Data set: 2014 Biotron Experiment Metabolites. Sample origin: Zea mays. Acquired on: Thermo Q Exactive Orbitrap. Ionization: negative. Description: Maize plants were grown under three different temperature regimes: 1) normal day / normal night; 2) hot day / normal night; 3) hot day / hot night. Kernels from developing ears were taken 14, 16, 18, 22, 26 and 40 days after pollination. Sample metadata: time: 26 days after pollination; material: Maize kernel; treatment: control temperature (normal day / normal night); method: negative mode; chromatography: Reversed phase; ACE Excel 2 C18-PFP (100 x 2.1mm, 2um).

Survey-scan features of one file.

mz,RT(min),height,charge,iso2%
203.0167,1.30,3.6e4,-,-
174.0167,1.31,1.3e5,-,-
196.9569,1.31,7.6e4,-,-
146.9829,1.31,7.4e4,-,-
274.9492,1.31,6.8e4,-,-
325.1135,1.31,4.0e4,-,-
155.0096,1.31,3.8e4,-,-
272.9922,1.31,3.5e4,-,-
218.9818,1.31,2.2e5,-,-
188.9492,1.31,6.9e4,-,-
281.0509,1.31,5.4e4,-,-
178.9938,1.31,5.2e4,-,-
267.0098,1.31,4.7e4,-,-
371.1186,1.32,1.2e5,1,-
224.9990,1.32,1.2e5,-,-
499.0602,1.32,1.0e5,1,-
226.9961,1.32,9.9e4,-,-
269.0879,1.32,7.7e4,-,-
142.9984,1.32,7.6e4,-,-
352.9412,1.32,4.9e4,-,-
152.9948,1.32,3.9e4,-,-
380.9873,1.32,3.8e4,-,-
297.1187,1.32,3.7e4,-,-
173.0089,1.32,1.8e5,-,-
201.0375,1.32,9.4e4,-,-
521.0418,1.32,5.4e4,-,-
292.9862,1.32,4.7e4,-,-
187.0418,1.32,4.0e4,-,-
479.0315,1.33,1.0e5,1,-
263.0405,1.33,3.5e4,-,-
413.0240,1.33,1.0e5,-,-
604.0703,1.33,7.9e4,-,-
271.1035,1.33,5.5e4,-,-
452.9862,1.33,3.4e4,-,-
412.9983,1.34,1.6e5,-,-
129.0194,1.34,1.3e5,-,-
345.0101,1.34,1.3e5,-,-
435.0059,1.34,1.1e5,-,-
219.0141,1.34,7.7e4,-,-
127.0037,1.34,3.8e4,-,-
358.9587,1.34,3.5e4,-,-
421.0065,1.35,4.3e4,-,-
189.0337,1.36,6.1e4,-,-
480.9843,1.36,3.6e4,-,-
158.0457,1.36,6.0e4,-,-
217.0483,1.36,4.9e4,-,-
217.0825,1.37,7.6e4,-,-
797.1852,1.37,5.7e4,1,-
145.0140,1.38,1.5e5,-,-
563.1803,1.38,7.5e4,-,-
649.1826,1.38,6.4e4,1,-
442.0172,1.39,1.0e5,-,-
293.0491,1.39,4.2e4,-,-
608.1751,1.39,3.7e4,-,-
563.1464,1.39,3.4e5,-,-
649.1147,1.39,4.9e4,-,-
571.1284,1.40,9.7e4,-,-
577.1142,1.40,6.3e4,-,-
639.1140,1.40,4.1e4,-,-
473.1501,1.40,3.5e5,1,-
509.1281,1.40,2.4e5,1,34
655.1325,1.40,1.9e5,1,10
629.1554,1.40,7.4e4,1,-
218.0666,1.40,7.0e4,-,-
412.1459,1.40,6.0e4,-,-
490.1604,1.41,6.1e4,-,-
631.1326,1.41,5.1e4,-,-
723.1189,1.41,4.5e4,-,-
255.0960,1.41,3.9e4,-,-
564.1504,1.41,8.5e4,1,-
622.2009,1.41,4.4e4,-,-
187.1084,1.42,1.4e5,-,-
573.0751,1.42,3.5e4,-,-
111.0085,1.43,7.9e4,-,-
219.0510,1.43,6.3e4,-,-
100.0036,1.44,1.6e5,-,-
295.0646,1.46,4.6e4,-,-
150.0395,1.46,3.8e4,-,-
284.0181,1.47,1.5e5,-,-
111.0199,1.47,1.9e5,-,-
200.0564,1.48,4.6e4,-,-
278.0012,1.49,1.3e5,-,-
301.9818,1.49,8.4e4,-,-
345.9893,1.49,7.2e4,-,-
111.0086,1.49,6.8e4,-,-
112.9822,1.49,4.4e4,-,-
164.9474,1.50,1.1e5,-,-
313.1139,1.50,4.3e4,-,-
293.9742,1.50,7.9e4,-,-
291.0832,1.50,4.6e4,-,-
165.0226,1.50,4.3e4,-,-
123.0200,1.50,3.4e4,-,-
122.0247,1.51,9.3e4,-,-
116.0352,1.51,5.8e4,-,-
78.9585,1.51,4.1e4,-,-
177.0765,1.52,1.3e5,-,-
215.0328,1.52,5.1e4,-,-
186.9295,1.54,5.4e4,-,-
352.0060,1.54,4.0e4,-,-
127.0037,1.55,3.7e4,-,-
111.0085,1.58,6.7e4,-,-
243.0620,1.59,5.3e4,-,-
78.9584,1.59,3.5e4,-,-
337.0558,1.60,4.1e4,-,-
201.0375,1.60,1.0e5,-,-
111.0085,1.60,6.8e4,-,-
248.0397,1.62,2.2e5,1,-
261.0728,1.62,9.7e4,-,-
170.0236,1.63,8.6e4,-,-
150.0421,1.63,3.4e5,1,-
226.0333,1.63,7.0e4,-,-
199.9400,1.63,3.8e4,-,-
147.0299,1.64,1.8e5,-,-
218.0293,1.64,6.3e4,-,-
308.0815,1.64,5.5e4,-,-
161.0647,1.64,4.5e4,-,-
78.9585,1.64,3.9e4,-,-
135.0443,1.64,3.6e4,-,-
204.0510,1.65,1.7e5,-,-
186.0407,1.65,8.1e4,-,-
296.0360,1.65,3.4e4,-,-
128.9749,1.65,5.2e4,-,-
286.0169,1.65,4.0e4,-,-
330.0539,1.66,5.0e4,-,-
347.0746,1.66,4.9e4,-,-
458.0161,1.66,6.5e4,-,-
662.1021,1.66,3.3e4,-,-
308.0718,1.67,1.9e5,-,-
304.0606,1.67,1.4e5,-,-
425.0914,1.67,1.2e5,1,-
305.0695,1.67,6.6e4,-,-
111.0085,1.67,6.6e4,-,-
426.0361,1.67,4.1e4,-,-
338.0663,1.67,5.2e4,-,-
414.0099,1.67,3.6e4,-,-
401.0937,1.67,3.4e4,-,-
228.0491,1.68,1.3e5,-,-
390.0294,1.68,1.2e5,-,-
653.1402,1.68,5.5e4,-,-
418.0279,1.68,4.6e4,-,-
396.0450,1.69,2.9e5,1,-
181.9765,1.69,4.3e4,-,-
418.0536,1.69,1.2e5,1,-
111.0085,1.69,6.0e4,-,-
464.0334,1.69,5.2e4,-,-
251.0769,1.69,3.3e4,-,-
440.0361,1.70,4.4e4,-,-
78.9584,1.70,3.8e4,-,-
329.0621,1.70,1.4e5,1,-
359.9955,1.70,5.9e4,-,-
326.0422,1.70,4.5e4,-,-
127.0037,1.71,4.3e4,-,-
675.1214,1.71,3.7e4,-,-
112.9822,1.74,4.2e4,-,-
78.9584,1.74,3.6e4,-,-
241.0121,1.76,3.5e4,-,-
96.9597,1.77,2.8e5,-,-
112.9723,1.77,3.9e4,-,-
436.0514,1.77,1.6e5,1,-
348.0604,1.77,6.0e4,-,-
544.0003,1.77,3.4e4,-,-
476.0130,1.78,7.0e4,-,-
404.0145,1.78,4.9e4,-,-
458.0323,1.80,1.4e5,-,-
444.0334,1.80,3.6e4,-,-
482.0304,1.81,1.7e5,-,-
118.0144,1.81,4.6e4,-,-
504.0119,1.81,4.2e4,-,-
227.0172,1.84,7.3e4,-,-
177.0402,1.85,3.3e5,1,-
305.0180,1.85,5.4e4,-,-
290.0883,1.86,7.2e4,-,-
159.0298,1.87,2.6e5,-,-
150.9826,1.87,3.6e4,-,-
538.0826,1.88,3.5e4,-,-
257.9929,1.89,6.0e4,-,-
88.9966,1.89,4.5e4,-,-
141.0193,1.90,1.1e5,-,-
505.9886,1.90,5.3e4,-,-
173.0088,1.91,1.2e5,-,-
264.0102,1.91,9.1e4,-,-
240.0127,1.92,5.6e4,-,-
118.9926,1.92,4.6e4,-,-
342.0436,1.92,4.1e4,-,-
328.8940,1.92,4.0e4,-,-
325.9808,1.93,4.2e4,-,-
185.9937,1.94,4.7e4,-,-
204.0876,1.94,7.1e4,-,-
191.0126,1.95,7.5e4,-,-
331.9970,1.95,3.7e4,-,-
320.9336,1.95,3.5e4,-,-
197.0256,1.96,3.3e4,-,-
288.1197,1.97,7.5e4,-,-
310.9690,1.98,3.6e4,-,-
127.0037,1.98,4.2e4,-,-
302.9965,1.99,3.5e5,-,-
296.9538,1.99,5.1e4,-,-
235.0083,1.99,6.4e4,-,-
405.0276,2.00,1.3e5,-,-
168.0243,2.00,4.4e4,-,-
